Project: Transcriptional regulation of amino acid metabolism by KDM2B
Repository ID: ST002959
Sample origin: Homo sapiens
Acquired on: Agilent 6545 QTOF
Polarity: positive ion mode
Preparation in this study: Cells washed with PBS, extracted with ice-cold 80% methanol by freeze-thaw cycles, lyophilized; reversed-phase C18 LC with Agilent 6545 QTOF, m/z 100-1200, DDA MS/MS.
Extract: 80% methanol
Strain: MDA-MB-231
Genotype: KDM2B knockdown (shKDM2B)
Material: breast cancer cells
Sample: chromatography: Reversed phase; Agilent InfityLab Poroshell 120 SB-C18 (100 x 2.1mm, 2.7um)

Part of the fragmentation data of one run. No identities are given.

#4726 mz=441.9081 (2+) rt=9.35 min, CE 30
70.1485 Th / 5
140.1438 Th / 100
141.1469 Th / 7
492.4100 Th / 10
604.5318 Th / 8
631.5446 Th / 21
632.5507 Th / 6
743.6697 Th / 25
744.6738 Th / 8

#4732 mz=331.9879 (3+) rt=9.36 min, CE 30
98.9844 Th / 7
140.1439 Th / 100
141.1469 Th / 8
253.1296 Th / 8
371.8507 Th / 11
372.3538 Th / 5
427.9154 Th / 13
428.4117 Th / 6
464.4180 Th / 4
603.5490 Th / 17
604.5613 Th / 6
715.6726 Th / 18
716.6879 Th / 8

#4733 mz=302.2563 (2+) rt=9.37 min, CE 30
57.0708 Th / 5
58.0659 Th / 100
70.0845 Th / 6
140.1437 Th / 67
141.1469 Th / 6
209.6516 Th / 6
265.7112 Th / 8
302.2599 Th / 9
325.2358 Th / 15
351.2502 Th / 6
352.2451 Th / 5
464.3701 Th / 59
465.3770 Th / 14
490.3844 Th / 6

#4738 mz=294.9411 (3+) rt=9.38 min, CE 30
70.6961 Th / 4
140.1439 Th / 100
141.1469 Th / 7
236.8783 Th / 9
250.8940 Th / 10
254.8875 Th / 9
268.9029 Th / 11
316.2812 Th / 11
353.2756 Th / 4
372.3410 Th / 9
372.8431 Th / 6
492.4109 Th / 26
493.4198 Th / 8
604.5356 Th / 22
605.5344 Th / 8
631.5588 Th / 10

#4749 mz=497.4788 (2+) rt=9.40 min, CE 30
69.7628 Th / 17
76.0400 Th / 5
140.1438 Th / 100
141.1469 Th / 5
160.0431 Th / 19
176.0714 Th / 6
217.0634 Th / 11
220.0451 Th / 4
335.1082 Th / 9
441.4156 Th / 10
441.9174 Th / 6
497.4743 Th / 8
603.5601 Th / 8
715.6863 Th / 6
742.6874 Th / 22
743.6844 Th / 7
854.8167 Th / 28
855.8095 Th / 14
881.8137 Th / 5

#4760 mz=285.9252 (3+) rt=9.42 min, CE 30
140.1439 Th / 100
141.1470 Th / 9
357.8292 Th / 5
358.8174 Th / 5
445.3735 Th / 4
465.3681 Th / 13
575.5123 Th / 5
577.4915 Th / 11
578.4948 Th / 4

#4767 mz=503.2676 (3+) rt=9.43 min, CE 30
110.0717 Th / 100
129.1023 Th / 56
140.1439 Th / 9
166.0605 Th / 11
209.1401 Th / 24
220.1070 Th / 20
228.6810 Th / 9
237.1344 Th / 31
242.1872 Th / 11
266.0153 Th / 10
269.1624 Th / 52
393.2280 Th / 14
407.0653 Th / 9
800.3154 Th / 11
1181.1338 Th / 12
1451.0991 Th / 11

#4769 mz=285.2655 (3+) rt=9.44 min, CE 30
140.1439 Th / 100
141.1471 Th / 8
357.8284 Th / 7
445.3745 Th / 6
463.3837 Th / 6
465.3666 Th / 7
557.5040 Th / 5
575.5110 Th / 8
577.4899 Th / 6

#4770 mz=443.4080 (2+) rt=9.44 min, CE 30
140.1439 Th / 100
141.1471 Th / 9
584.5187 Th / 5
602.5213 Th / 9
696.6329 Th / 6
714.6560 Th / 12
715.6568 Th / 5
746.6790 Th / 6

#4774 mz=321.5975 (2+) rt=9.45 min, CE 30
76.0223 Th / 8
91.0549 Th / 14
114.0376 Th / 23
130.0508 Th / 4
160.0426 Th / 100
161.0461 Th / 5
162.0213 Th / 10
176.0714 Th / 4
179.0490 Th / 15
217.0633 Th / 16
218.0584 Th / 26
220.0420 Th / 5
233.0588 Th / 20
290.0944 Th / 7
308.0890 Th / 5
336.0995 Th / 11

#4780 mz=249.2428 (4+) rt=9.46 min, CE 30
70.4992 Th / 5
140.1438 Th / 100
141.1465 Th / 9
161.0965 Th / 6
302.2803 Th / 15
302.7831 Th / 8
358.3438 Th / 18
358.8451 Th / 9
464.4172 Th / 26
465.4247 Th / 5
490.4359 Th / 5
576.5469 Th / 16
577.5432 Th / 4
602.5627 Th / 4
603.5601 Th / 6

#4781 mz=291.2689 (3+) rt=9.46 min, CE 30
140.1438 Th / 100
141.1468 Th / 12
366.8351 Th / 4
445.3738 Th / 6
463.3839 Th / 9
557.5077 Th / 6
575.5091 Th / 11

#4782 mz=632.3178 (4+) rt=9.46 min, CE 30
300.1620 Th / 31
304.1773 Th / 32
407.2522 Th / 32
569.2866 Th / 41
627.7944 Th / 41
636.3092 Th / 40
636.8119 Th / 43
665.3384 Th / 100
675.3464 Th / 33
680.6878 Th / 39
681.0079 Th / 56
684.8503 Th / 50
726.7073 Th / 73
727.0233 Th / 34
765.4236 Th / 46
836.4768 Th / 32
887.4282 Th / 32
908.4551 Th / 37
956.5073 Th / 55
1020.5195 Th / 36
2103.0520 Th / 36
2326.9363 Th / 39

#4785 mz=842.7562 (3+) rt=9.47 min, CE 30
304.1773 Th / 19
636.3092 Th / 50
636.8119 Th / 42
641.8099 Th / 17
665.3383 Th / 58
666.3487 Th / 23
692.8581 Th / 33
693.8624 Th / 17
756.4254 Th / 32
908.4551 Th / 32
909.4688 Th / 18
956.5073 Th / 40
957.5182 Th / 17
1021.0453 Th / 19
1027.5435 Th / 27
1089.5402 Th / 21
1114.5604 Th / 100
1115.5801 Th / 42
1227.6638 Th / 29
1228.6436 Th / 28
1409.7977 Th / 17
1661.7203 Th / 18

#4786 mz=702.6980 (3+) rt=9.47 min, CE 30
166.0873 Th / 100
183.0780 Th / 18
201.0875 Th / 29
237.1234 Th / 29
242.1503 Th / 24
272.0879 Th / 47
290.0988 Th / 61
357.1747 Th / 17
385.1376 Th / 33
403.1404 Th / 28
787.4235 Th / 18
864.4636 Th / 23
871.4773 Th / 18
879.9784 Th / 16
993.5172 Th / 16
997.0255 Th / 22
998.0079 Th / 17
1106.5809 Th / 20
1235.6530 Th / 31
1236.6455 Th / 20
1363.7241 Th / 38
1364.7264 Th / 18

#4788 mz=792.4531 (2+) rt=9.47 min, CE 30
143.1172 Th / 43
171.1130 Th / 51
195.0753 Th / 34
203.1393 Th / 27
212.1037 Th / 85
230.1145 Th / 30
313.1512 Th / 58
532.3110 Th / 24
594.3978 Th / 28
629.3489 Th / 20
646.8671 Th / 42
647.3666 Th / 23
723.4299 Th / 25
794.4783 Th / 77
795.4843 Th / 22
893.5505 Th / 100
894.5415 Th / 34
962.5684 Th / 28
980.5767 Th / 59
981.5676 Th / 19
1064.5991 Th / 26
1081.6360 Th / 42

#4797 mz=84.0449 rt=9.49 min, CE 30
55.0552 Th / 18
56.0506 Th / 19
84.0453 Th / 100

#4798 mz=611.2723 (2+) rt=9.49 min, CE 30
86.0969 Th / 100
110.0718 Th / 18
143.1187 Th / 14
171.1129 Th / 24
200.1381 Th / 7
228.1341 Th / 48
241.0755 Th / 10
253.0947 Th / 16
299.1734 Th / 12
313.2243 Th / 13
356.1016 Th / 10
427.1368 Th / 8
443.1447 Th / 5
486.1912 Th / 6
505.2029 Th / 14
514.1852 Th / 5
558.1818 Th / 6
608.2169 Th / 9
629.2184 Th / 8
679.2449 Th / 8
810.2933 Th / 9
881.3261 Th / 10

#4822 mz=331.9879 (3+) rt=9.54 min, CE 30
98.9844 Th / 7
140.1439 Th / 100
141.1472 Th / 9
253.1293 Th / 34
254.1330 Th / 7
371.8509 Th / 11
372.3483 Th / 5
427.9156 Th / 12
428.4111 Th / 5
464.4200 Th / 4
603.5488 Th / 20
604.5620 Th / 7
715.6732 Th / 19
716.6923 Th / 8
741.6952 Th / 4
742.6918 Th / 4

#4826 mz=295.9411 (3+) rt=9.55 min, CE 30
140.1439 Th / 100
141.1470 Th / 9
364.8377 Th / 7
445.3753 Th / 6
463.3852 Th / 5
477.4036 Th / 12
557.5060 Th / 7
575.5116 Th / 5
589.5224 Th / 13
590.5305 Th / 6

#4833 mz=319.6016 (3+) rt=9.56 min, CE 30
89.0604 Th / 5
140.1438 Th / 100
141.1469 Th / 9
169.0866 Th / 6
283.1095 Th / 5
314.2780 Th / 9
370.3452 Th / 4
383.8513 Th / 4
445.3754 Th / 7
488.4239 Th / 10
557.5052 Th / 6
584.5034 Th / 5
600.5477 Th / 5
627.5566 Th / 9

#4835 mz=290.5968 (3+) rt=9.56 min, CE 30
140.1439 Th / 100
141.1470 Th / 8
309.7621 Th / 5
365.8241 Th / 6
479.3782 Th / 19
480.3863 Th / 6
591.5100 Th / 16
592.5093 Th / 6
618.5149 Th / 5

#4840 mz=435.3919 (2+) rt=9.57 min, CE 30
140.1439 Th / 100
141.1469 Th / 7
479.3789 Th / 8
591.5114 Th / 6
618.5179 Th / 16
619.5238 Th / 5
730.6484 Th / 21
731.6411 Th / 8

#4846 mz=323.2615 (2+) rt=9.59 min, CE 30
57.0708 Th / 4
58.0659 Th / 100
70.4504 Th / 8
140.1438 Th / 65
141.1469 Th / 4
286.7170 Th / 10
323.2602 Th / 8
332.2581 Th / 7
367.2420 Th / 9
444.3775 Th / 27
445.3828 Th / 8
488.3734 Th / 9
506.3796 Th / 8
532.3926 Th / 4

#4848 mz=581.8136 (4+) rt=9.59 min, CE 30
171.1130 Th / 31
174.1484 Th / 37
225.1217 Th / 100
234.6738 Th / 33
243.1337 Th / 77
588.1660 Th / 34
627.3470 Th / 72
627.6750 Th / 62
698.8645 Th / 50
733.4050 Th / 47
783.9293 Th / 54
818.3073 Th / 37
819.4408 Th / 55
853.4583 Th / 52
957.5182 Th / 41
1007.6862 Th / 38
1103.2090 Th / 38
1325.2869 Th / 40

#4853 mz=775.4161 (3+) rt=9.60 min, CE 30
225.1221 Th / 68
242.1871 Th / 33
243.1351 Th / 51
732.3701 Th / 19
796.4000 Th / 26
859.4196 Th / 57
860.4294 Th / 27
864.4410 Th / 33
864.9233 Th / 36
909.9893 Th / 21
920.9704 Th / 47
921.4749 Th / 69
921.9787 Th / 18
985.0130 Th / 100
985.5134 Th / 85
986.0159 Th / 26
1041.5878 Th / 25
1042.0662 Th / 37
1042.5768 Th / 21
1043.0559 Th / 16
1110.6139 Th / 17
1111.6326 Th / 16

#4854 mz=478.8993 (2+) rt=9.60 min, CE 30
140.1439 Th / 100
141.1469 Th / 6
383.8513 Th / 5
584.5165 Th / 7
627.5588 Th / 12
628.5561 Th / 6
696.6354 Th / 13
739.6868 Th / 15
740.6736 Th / 4

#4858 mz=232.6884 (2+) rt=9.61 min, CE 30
57.0708 Th / 63
58.0659 Th / 12
71.7323 Th / 9
87.0450 Th / 5
97.0653 Th / 7
99.0451 Th / 5
109.1013 Th / 7
140.1439 Th / 6
155.0710 Th / 7
162.4273 Th / 7
169.0868 Th / 6
174.1288 Th / 20
176.6265 Th / 100
177.1290 Th / 27
179.1059 Th / 15
197.1172 Th / 6
213.1084 Th / 15
214.1628 Th / 5
335.2188 Th / 19
335.9126 Th / 5
352.2450 Th / 56
353.2505 Th / 12

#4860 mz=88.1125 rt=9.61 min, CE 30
70.0661 Th / 100
72.9987 Th / 10

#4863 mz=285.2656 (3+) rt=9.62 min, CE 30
70.0767 Th / 6
140.1438 Th / 100
141.1474 Th / 7
357.8300 Th / 7
445.3756 Th / 7
463.3866 Th / 9
557.5096 Th / 8
575.5084 Th / 9

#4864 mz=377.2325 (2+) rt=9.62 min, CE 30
69.0342 Th / 28
69.8591 Th / 21
87.0449 Th / 28
89.0604 Th / 100
97.0651 Th / 16
99.0442 Th / 41
101.0602 Th / 5
111.0442 Th / 11
115.0763 Th / 10
122.0660 Th / 8
123.0802 Th / 8
125.0593 Th / 5
129.0550 Th / 7
131.0709 Th / 8
133.0863 Th / 60
144.0785 Th / 8
155.0712 Th / 17
157.0869 Th / 12
166.0910 Th / 11
177.1130 Th / 11
219.1223 Th / 7
253.1331 Th / 7

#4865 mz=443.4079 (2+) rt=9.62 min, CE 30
140.1438 Th / 100
141.1470 Th / 7
602.5209 Th / 6
634.5151 Th / 6
696.6328 Th / 4
714.6534 Th / 8
715.6573 Th / 4
746.6392 Th / 10

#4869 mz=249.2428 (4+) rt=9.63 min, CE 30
140.1439 Th / 100
141.1469 Th / 9
161.0965 Th / 8
204.1370 Th / 4
245.7215 Th / 5
302.2785 Th / 16
302.7834 Th / 6
351.3002 Th / 4
358.3437 Th / 23
358.8448 Th / 9
464.4184 Th / 28
465.4188 Th / 9
490.4359 Th / 5
576.5438 Th / 15
577.5432 Th / 6
602.5627 Th / 4
603.5601 Th / 7

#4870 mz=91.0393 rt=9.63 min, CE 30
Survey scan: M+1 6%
59.0308 Th / 35
65.0394 Th / 5
69.9811 Th / 15
72.0817 Th / 100
73.0461 Th / 17
77.0409 Th / 16

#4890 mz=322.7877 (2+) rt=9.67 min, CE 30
57.0708 Th / 17
58.0659 Th / 100
59.0691 Th / 5
140.1438 Th / 71
141.1469 Th / 5
230.1810 Th / 12
254.1715 Th / 10
266.7245 Th / 5
286.2436 Th / 7
322.7880 Th / 19
393.3089 Th / 47
394.3102 Th / 10
505.4305 Th / 40
506.4337 Th / 8
531.4502 Th / 5
532.4509 Th / 6

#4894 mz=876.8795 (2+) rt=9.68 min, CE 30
129.1026 Th / 37
175.1073 Th / 76
199.0720 Th / 34
227.0658 Th / 63
256.0923 Th / 21
271.1414 Th / 25
282.1451 Th / 23
284.0878 Th / 26
289.1484 Th / 43
335.0965 Th / 23
353.1106 Th / 36
454.1926 Th / 100
519.2427 Th / 22
601.2741 Th / 22
686.3487 Th / 28
714.3425 Th / 41
715.3594 Th / 22
797.3811 Th / 31
1104.4264 Th / 23
1217.4874 Th / 27
1232.5769 Th / 60
1233.6011 Th / 27

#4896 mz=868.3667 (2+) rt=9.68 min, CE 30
120.0819 Th / 22
129.1027 Th / 33
175.1077 Th / 74
227.0667 Th / 44
231.0976 Th / 21
271.1414 Th / 20
282.1435 Th / 23
284.0878 Th / 19
289.1489 Th / 30
335.0965 Th / 20
353.1119 Th / 19
357.1413 Th / 24
454.1931 Th / 100
468.1358 Th / 26
519.2427 Th / 18
601.2681 Th / 27
686.3472 Th / 27
714.3437 Th / 34
797.3810 Th / 29
1104.4264 Th / 18
1232.5844 Th / 26
1233.6011 Th / 19

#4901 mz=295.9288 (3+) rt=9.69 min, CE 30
140.1439 Th / 100
141.1471 Th / 8
268.9030 Th / 5
477.4029 Th / 7
495.3779 Th / 15
589.5209 Th / 7
607.5072 Th / 10

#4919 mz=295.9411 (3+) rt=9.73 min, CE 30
140.1437 Th / 100
141.1470 Th / 10
236.8779 Th / 7
250.8945 Th / 7
254.8878 Th / 6
268.9061 Th / 7
364.8375 Th / 5
477.4027 Th / 6
495.3766 Th / 9
557.5047 Th / 6
589.5227 Th / 8
607.5012 Th / 7

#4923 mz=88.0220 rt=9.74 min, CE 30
69.0705 Th / 4
70.0661 Th / 100
72.9987 Th / 10

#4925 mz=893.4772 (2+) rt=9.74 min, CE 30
185.1646 Th / 50
213.1588 Th / 29
216.0996 Th / 30
219.1340 Th / 20
270.1073 Th / 49
371.1707 Th / 20
389.1826 Th / 57
417.1805 Th / 41
502.2633 Th / 22
530.2653 Th / 20
635.3028 Th / 25
723.3760 Th / 21
1123.6448 Th / 100
1124.6802 Th / 61
1145.6077 Th / 54
1146.5995 Th / 44
1151.6702 Th / 56
1152.6685 Th / 39
1420.7614 Th / 36
1539.8412 Th / 24
1540.8297 Th / 27
1567.8409 Th / 21

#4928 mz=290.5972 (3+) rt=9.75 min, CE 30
140.1439 Th / 100
141.1470 Th / 9
309.7628 Th / 5
340.2457 Th / 4
365.8244 Th / 8
366.2626 Th / 4
479.3786 Th / 26
480.3846 Th / 7
591.5101 Th / 20
592.5072 Th / 6
618.5177 Th / 6

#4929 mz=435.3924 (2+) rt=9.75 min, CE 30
71.0862 Th / 4
140.1438 Th / 100
141.1471 Th / 6
435.3912 Th / 4
479.3784 Th / 9
591.5118 Th / 7
618.5196 Th / 17
619.5219 Th / 6
730.6494 Th / 23
731.6439 Th / 11

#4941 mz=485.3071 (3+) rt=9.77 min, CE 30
101.1450 Th / 18
116.5145 Th / 16
140.1439 Th / 22
366.3026 Th / 18
556.3329 Th / 20
557.3424 Th / 22
589.3719 Th / 53
661.0943 Th / 18
688.4281 Th / 100
689.4288 Th / 27
801.4978 Th / 19

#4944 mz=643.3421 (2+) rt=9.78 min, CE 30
99.1059 Th / 8
100.1681 Th / 8
106.7963 Th / 8
129.1023 Th / 22
130.0648 Th / 8
159.0927 Th / 10
169.1347 Th / 100
170.1364 Th / 8
183.1494 Th / 12
192.1169 Th / 8
197.1277 Th / 28
230.6518 Th / 8
312.1532 Th / 44
373.2007 Th / 8
450.6078 Th / 9
700.3916 Th / 12
1028.5442 Th / 9
1089.5404 Th / 14
1281.4689 Th / 9

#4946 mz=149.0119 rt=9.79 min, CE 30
55.9353 Th / 27
84.9604 Th / 100
88.0464 Th / 26
105.0337 Th / 43
105.9348 Th / 32
121.0289 Th / 40
123.8427 Th / 28

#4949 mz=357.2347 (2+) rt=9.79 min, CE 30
73.0295 Th / 7
80.0549 Th / 17
86.0968 Th / 4
87.0450 Th / 7
89.0604 Th / 100
102.0677 Th / 16
124.0807 Th / 13
133.0863 Th / 73
146.0938 Th / 7
155.0983 Th / 8
177.1129 Th / 21
199.1805 Th / 5
263.0179 Th / 5

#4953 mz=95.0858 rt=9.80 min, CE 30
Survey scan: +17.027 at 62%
55.0551 Th / 16
56.0350 Th / 12
67.0550 Th / 88
92.0512 Th / 12
95.0859 Th / 100

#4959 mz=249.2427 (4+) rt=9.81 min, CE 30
84.0812 Th / 4
140.1438 Th / 100
141.1470 Th / 10
161.0965 Th / 9
204.1370 Th / 5
302.2811 Th / 12
302.7834 Th / 6
358.3428 Th / 13
358.8448 Th / 9
464.4172 Th / 25
465.4151 Th / 6
490.4359 Th / 8
576.5446 Th / 18
577.5432 Th / 5
602.5627 Th / 5
603.5601 Th / 7

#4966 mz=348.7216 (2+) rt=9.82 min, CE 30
58.0663 Th / 9
71.7312 Th / 4
73.0289 Th / 8
80.0547 Th / 18
87.0450 Th / 6
89.0604 Th / 100
97.0653 Th / 10
101.0602 Th / 6
102.0678 Th / 17
109.0656 Th / 4
113.0601 Th / 6
115.0763 Th / 4
124.0809 Th / 8
133.0863 Th / 59
136.0622 Th / 34
140.1439 Th / 7
155.0984 Th / 6
169.0868 Th / 11
177.1130 Th / 9

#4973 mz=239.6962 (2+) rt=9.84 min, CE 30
57.0709 Th / 53
58.0659 Th / 13
59.0503 Th / 8
89.0605 Th / 11
103.0400 Th / 4
105.0337 Th / 7
111.0442 Th / 5
123.1164 Th / 9
140.1439 Th / 13
163.0751 Th / 16
167.1435 Th / 6
174.6289 Th / 8
179.1059 Th / 6
183.6347 Th / 100
184.1359 Th / 19
221.1170 Th / 4
223.1328 Th / 5
227.1246 Th / 14
349.2354 Th / 14
366.2631 Th / 63
367.2619 Th / 12

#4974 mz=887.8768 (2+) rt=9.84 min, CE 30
129.1023 Th / 30
136.0758 Th / 73
142.0980 Th / 30
159.0908 Th / 69
159.9680 Th / 31
221.1264 Th / 67
237.1239 Th / 100
244.1075 Th / 49
246.0909 Th / 45
279.0999 Th / 74
316.1262 Th / 41
358.1495 Th / 34
421.5309 Th / 39
432.1608 Th / 45
440.2480 Th / 37
578.1887 Th / 41
585.2277 Th / 38
1299.0511 Th / 43

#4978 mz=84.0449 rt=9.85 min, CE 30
55.0551 Th / 18
56.0506 Th / 21
84.0453 Th / 100

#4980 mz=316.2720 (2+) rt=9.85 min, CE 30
57.0707 Th / 6
58.0663 Th / 100
134.0686 Th / 4
140.1438 Th / 68
141.1469 Th / 6
223.6654 Th / 6
241.1400 Th / 8
279.7292 Th / 7
316.2705 Th / 9
353.2646 Th / 12
380.2755 Th / 24
381.2845 Th / 4
492.4019 Th / 50
493.4091 Th / 15
518.4169 Th / 5

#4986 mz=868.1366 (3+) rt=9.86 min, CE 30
186.1241 Th / 23
195.0763 Th / 23
213.0880 Th / 26
230.1146 Th / 100
242.1515 Th / 32
243.1338 Th / 18
313.1879 Th / 20
341.1455 Th / 63
358.1748 Th / 60
471.2551 Th / 19
472.2399 Th / 86
473.2438 Th / 19
571.3120 Th / 24
670.3604 Th / 19
769.4131 Th / 23
906.4837 Th / 26
1005.5607 Th / 36
1006.5582 Th / 21
1104.6329 Th / 51
1105.6124 Th / 26
1575.8370 Th / 30
1576.8328 Th / 25

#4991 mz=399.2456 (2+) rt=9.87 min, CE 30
58.0660 Th / 18
69.0342 Th / 27
70.3133 Th / 12
83.0502 Th / 5
87.0451 Th / 23
89.0604 Th / 100
99.0444 Th / 17
100.0522 Th / 6
111.0445 Th / 17
113.0601 Th / 6
122.0647 Th / 9
129.0550 Th / 7
131.0709 Th / 6
133.0863 Th / 61
140.1440 Th / 15
144.0785 Th / 7
155.0710 Th / 15
166.0910 Th / 4
173.0809 Th / 8
175.0961 Th / 7
177.1130 Th / 11
283.1727 Th / 4

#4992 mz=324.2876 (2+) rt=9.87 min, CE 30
57.0708 Th / 6
58.0659 Th / 100
140.1439 Th / 71
141.1466 Th / 6
278.7376 Th / 4
315.2860 Th / 7
351.2876 Th / 7
476.4061 Th / 27
477.4143 Th / 7
490.4266 Th / 30
491.4306 Th / 11

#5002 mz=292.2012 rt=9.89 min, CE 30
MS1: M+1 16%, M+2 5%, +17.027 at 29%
57.0704 Th / 3
58.0659 Th / 2
125.0710 Th / 1
126.0547 Th / 1
140.1439 Th / 1
149.0230 Th / 1
208.1461 Th / 1
209.1285 Th / 14
218.1288 Th / 6
274.1902 Th / 3
292.2006 Th / 100

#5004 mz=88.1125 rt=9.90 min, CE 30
70.0661 Th / 100
72.9987 Th / 11

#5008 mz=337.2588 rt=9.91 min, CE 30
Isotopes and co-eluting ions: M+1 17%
292.2006 Th / 100
293.2074 Th / 9

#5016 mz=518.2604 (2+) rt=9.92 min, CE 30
72.0816 Th / 14
86.0977 Th / 12
129.1024 Th / 86
130.0662 Th / 29
132.0815 Th / 25
136.0758 Th / 50
140.1439 Th / 17
159.0927 Th / 84
169.0868 Th / 15
170.0603 Th / 70
226.1564 Th / 100
260.1992 Th / 29
285.0851 Th / 23
343.2238 Th / 10
357.2513 Th / 56
358.2524 Th / 13
379.7194 Th / 10
394.1246 Th / 20
400.1140 Th / 23
461.7043 Th / 9
563.1783 Th / 12
970.1760 Th / 11

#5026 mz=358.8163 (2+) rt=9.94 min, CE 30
57.0709 Th / 41
58.0659 Th / 69
140.1438 Th / 100
141.1467 Th / 8
326.2294 Th / 10
465.3678 Th / 24
466.3670 Th / 6
577.4930 Th / 11
578.5002 Th / 5
604.5056 Th / 15
605.5034 Th / 5

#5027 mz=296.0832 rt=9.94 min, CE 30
58.0660 Th / 47
140.1438 Th / 25
237.0336 Th / 9
278.0726 Th / 100
279.0779 Th / 7
296.0856 Th / 63
